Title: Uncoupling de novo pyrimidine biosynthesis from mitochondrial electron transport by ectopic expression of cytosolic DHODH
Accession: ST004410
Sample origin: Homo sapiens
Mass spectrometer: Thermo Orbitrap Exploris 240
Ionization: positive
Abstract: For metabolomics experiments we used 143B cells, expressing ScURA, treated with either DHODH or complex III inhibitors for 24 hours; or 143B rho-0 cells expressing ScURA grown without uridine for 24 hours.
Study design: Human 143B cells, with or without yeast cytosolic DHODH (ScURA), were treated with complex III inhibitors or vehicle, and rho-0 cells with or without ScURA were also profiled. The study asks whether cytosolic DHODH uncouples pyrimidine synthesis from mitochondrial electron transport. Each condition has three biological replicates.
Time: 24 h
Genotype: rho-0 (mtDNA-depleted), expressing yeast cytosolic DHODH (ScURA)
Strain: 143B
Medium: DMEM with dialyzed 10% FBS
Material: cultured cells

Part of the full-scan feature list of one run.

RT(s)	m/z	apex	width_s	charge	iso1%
427	220.133	1.6e5	53	-	-
427	228.196	1.6e5	46	-	-
427	136.062	1.4e5	9	-	-
427	172.985	1.3e5	7	-	-
427	329.171	1.3e5	4	-	-
427	366.133	1.3e5	7	-	-
427	297.069	1.1e5	11	-	-
427	158.154	1.0e5	16	-	-
427	120.047	9.1e4	10	-	-
427	158.165	8.6e4	32	-	-
427	214.102	8.3e4	10	-	-
427	245.113	8.2e4	23	-	-
428	219.134	5.3e5	12	-	-
428	329.005	3.3e5	7	-	-
428	148.097	1.5e5	65	-	-
428	174.087	1.3e5	7	-	-
428	251.036	1.1e5	7	-	-
429	398.033	3.7e5	7	-	-
429	495.110	3.4e5	6	-	-
429	655.136	1.9e5	5	-	-
429	552.103	1.8e5	12	-	-
429	687.333	1.0e5	7	-	-
430	530.121	4.9e5	8	-	-
430	405.107	3.9e5	11	-	-
430	258.165	2.7e5	19	-	-
430	633.154	2.3e5	5	-	-
430	259.103	2.1e5	10	-	-
430	64.778	1.5e5	11	-	-
430	210.134	1.3e5	15	-	-
430	417.223	1.2e5	10	-	-
431	195.123	6.7e5	20	1	16
431	258.134	4.3e5	10	-	-
431	258.083	2.9e5	5	-	-
431	270.110	2.3e5	7	-	-
431	596.166	2.1e5	4	-	-
431	508.140	1.5e5	7	-	-
431	240.100	1.3e5	11	-	-
431	88.039	1.2e5	11	-	-
431	123.055	1.2e5	41	-	-
432	787.225	2.4e5	5	-	-
432	238.129	2.1e5	7	-	-
432	291.253	1.8e5	52	-	-
432	258.010	1.7e5	5	-	-
432	227.201	1.6e5	18	-	-
432	187.071	1.4e5	9	-	-
432	185.077	1.1e5	17	-	-
432	89.060	1.1e5	28	-	-
433	262.103	1.1e6	7	-	-
433	662.210	7.7e5	8	1	18
433	258.330	1.9e5	13	-	-
433	765.242	1.8e5	6	-	-
433	258.126	1.1e6	9	-	-
433	258.092	8.8e5	6	-	-
433	284.107	6.8e5	12	-	-
433	64.527	6.5e5	12	-	-
433	71.073	3.7e5	12	-	-
433	309.129	3.3e5	11	-	-
433	226.927	3.3e5	13	-	-
433	261.605	2.1e5	7	-	-
433	240.144	1.8e5	13	-	-
433	396.332	1.8e5	15	-	-
433	178.123	1.5e5	23	-	-
433	128.803	1.4e5	7	-	-
433	397.646	1.2e5	9	-	-
434	98.985	2.3e5	15	-	-
434	328.197	2.0e5	247	-	-
434	271.226	1.9e5	20	-	-
435	124.999	4.4e5	12	-	-
435	537.697	3.4e5	7	-	-
435	654.749	2.9e5	6	-	-
435	728.253	2.8e5	5	-	-
435	64.778	2.5e5	8	-	-
435	283.110	2.4e5	12	-	-
435	361.088	2.3e5	16	-	-
435	98.984	2.3e5	11	-	-
435	166.086	1.6e5	22	-	-
435	199.180	1.5e5	16	-	-
435	257.895	1.4e5	16	-	-
435	593.190	1.4e5	6	-	-
435	163.133	1.3e5	17	-	-
436	794.298	9.4e5	6	1	32
436	362.084	7.2e5	15	-	-
436	772.316	5.7e5	6	1	41
436	553.169	4.8e5	7	-	-
436	226.925	3.8e5	15	-	-
436	451.187	3.6e5	10	-	-
436	534.187	3.0e5	6	-	-
436	684.191	2.8e5	10	-	-
436	86.096	2.5e5	11	-	-
436	252.144	2.3e5	16	-	-
436	257.890	1.7e5	15	-	-
436	86.097	1.7e5	14	-	-
436	166.063	1.3e5	14	-	-
436	523.199	1.1e5	9	-	-
437	665.746	8.1e5	6	2	43
437	526.197	7.3e5	9	2	76
437	427.160	2.6e5	11	-	-
437	514.188	1.8e5	9	-	-
437	172.152	1.1e5	18	-	-
437	241.180	9.0e4	9	-	-
438	375.199	4.0e5	10	-	-
438	748.282	3.6e5	7	-	-
438	308.279	2.8e5	8	-	-
438	60.081	2.3e5	12	-	-
438	187.126	2.3e5	20	-	-
438	277.084	2.2e5	12	-	-
438	105.110	1.9e5	16	-	-
438	405.635	1.9e5	10	-	-
439	170.058	5.2e5	12	-	-
439	366.191	4.5e5	8	1	39
439	100.112	1.7e5	13	-	-
439	268.140	1.3e5	6	-	-
439	195.106	7.4e4	11	-	-
440	491.180	9.8e5	15	-	-
440	389.180	6.4e5	7	-	-
440	132.073	2.5e5	5	-	-
440	663.235	2.1e5	27	-	-
440	221.019	1.8e5	25	-	-
440	204.087	8.1e4	8	-	-
440	383.218	7.1e4	7	-	-
441	171.149	6.9e5	519	-	-
441	166.107	2.8e5	12	-	-
441	212.102	1.7e5	7	-	-
441	456.056	1.7e5	16	-	-
441	131.081	1.4e5	4	-	-
441	126.136	1.0e5	8	-	-
441	193.143	6.7e4	6	-	-
441	97.991	6.6e4	9	-	-
442	343.164	2.9e5	8	-	-
442	344.228	1.7e5	17	-	-
442	298.097	1.4e5	12	-	-
442	423.183	9.7e4	7	-	-
442	164.029	8.8e4	6	-	-
442	213.092	8.0e4	10	-	-
442	216.066	7.6e4	6	-	-
442	209.154	6.2e4	6	-	-
443	234.077	9.4e5	12	1	8
443	133.074	6.3e5	8	-	-
443	386.169	5.2e5	6	1	18
443	328.187	2.0e5	7	-	-
443	335.095	1.9e5	11	-	-
443	587.176	1.9e5	10	-	-
443	91.052	1.3e5	8	-	-
443	380.301	1.0e5	10	-	-
443	191.111	8.5e4	12	-	-
444	106.086	1.1e6	12	-	-
444	230.096	3.2e5	11	-	-
444	406.132	2.3e5	8	-	-
444	212.088	1.7e5	8	-	-
444	112.087	1.3e5	12	-	-
444	261.145	1.0e5	6	-	-
444	333.169	9.8e4	6	-	-
444	609.158	8.5e4	6	-	-
444	258.134	8.0e4	5	-	-
445	688.114	5.6e5	9	1	30
445	130.063	2.0e5	4	-	-
445	365.105	1.2e5	12	-	-
445	284.197	9.3e4	6	-	-
445	156.981	8.6e4	12	-	-
445	314.269	6.9e4	6	-	-
445	198.953	6.1e4	7	-	-
446	251.124	1.0e6	10	1	12
446	352.055	1.6e5	10	-	-
446	87.044	9.0e4	6	-	-
446	89.071	6.4e4	9	-	-
446	217.129	3.6e5	9	-	-
446	235.634	3.6e5	12	2	32
446	90.056	3.0e5	9	-	-
446	74.015	1.3e5	11	-	-
446	786.601	1.2e5	17	-	-
446	240.144	1.2e5	10	-	-
446	196.126	9.2e4	8	-	-
446	315.159	8.0e4	7	-	-
447	83.060	7.3e5	9	-	-
447	191.040	4.1e5	9	-	-
447	294.155	3.2e5	13	-	-
447	322.143	1.5e5	8	-	-
447	333.570	1.2e5	10	-	-
447	241.216	1.2e5	6	-	-
447	436.149	1.2e5	7	-	-
447	710.096	1.0e5	8	-	-
447	659.139	7.9e4	5	-	-
447	361.161	6.3e4	7	-	-
448	275.135	4.1e5	7	-	-
448	530.219	1.2e5	9	-	-
448	146.081	1.1e5	11	-	-
448	128.071	8.6e4	10	-	-
448	380.146	6.8e4	5	-	-
449	110.027	8.8e5	9	-	-
449	250.051	1.7e5	11	-	-
449	541.161	1.5e5	9	-	-
449	469.071	1.3e5	10	-	-
449	761.589	1.3e5	16	-	-
449	239.200	7.1e4	8	-	-
450	246.181	2.1e5	8	-	-
450	337.109	2.1e5	6	-	-
450	498.124	1.8e5	15	-	-
450	130.041	1.1e5	5	-	-
450	176.092	1.1e5	12	-	-
450	311.124	1.0e5	8	-	-
